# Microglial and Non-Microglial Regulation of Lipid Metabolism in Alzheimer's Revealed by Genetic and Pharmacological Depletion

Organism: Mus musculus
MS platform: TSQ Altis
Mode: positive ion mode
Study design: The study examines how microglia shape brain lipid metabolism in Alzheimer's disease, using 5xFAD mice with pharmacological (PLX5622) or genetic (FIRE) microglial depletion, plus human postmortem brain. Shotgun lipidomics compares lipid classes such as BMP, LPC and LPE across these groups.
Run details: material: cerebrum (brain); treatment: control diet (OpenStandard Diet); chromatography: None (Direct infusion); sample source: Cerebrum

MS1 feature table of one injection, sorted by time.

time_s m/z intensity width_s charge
23 686.0 1.2e5 9 -
24 549.8 9.7e4 6 -
26 512.4 1.1e5 6 -
27 568.4 1.2e5 9 -
27 570.1 9.0e4 6 -
27 560.7 6.8e4 4 -
28 984.7 1.1e5 16 -
28 517.8 1.1e5 13 -
28 521.8 7.6e4 15 -
30 998.9 1.1e5 12 -
30 931.7 1.1e5 13 -
30 936.0 1.1e5 9 -
30 610.9 1.0e5 8 -
30 924.3 9.8e4 3 -
30 626.6 9.3e4 11 -
31 996.4 1.2e5 7 -
31 926.2 1.1e5 8 1
31 923.7 1.1e5 11 1
31 870.0 1.1e5 11 -
31 928.5 1.0e5 9 -
31 590.7 9.4e4 19 -
31 934.7 9.4e4 7 -
31 991.1 9.2e4 8 -
31 580.2 9.0e4 14 -
32 565.3 1.2e5 6 -
32 929.9 1.1e5 15 -
32 914.4 1.1e5 11 -
32 713.6 1.0e5 11 -
32 656.8 1.0e5 24 -
32 827.2 9.4e4 20 -
32 623.7 9.3e4 13 -
32 543.9 8.7e4 14 -
32 862.0 7.9e4 20 -
32 555.1 7.6e4 13 -
33 676.9 1.2e5 8 -
33 867.6 1.1e5 9 -
33 911.8 1.1e5 7 -
33 909.4 1.1e5 6 -
33 919.2 1.0e5 16 -
33 898.8 1.0e5 8 -
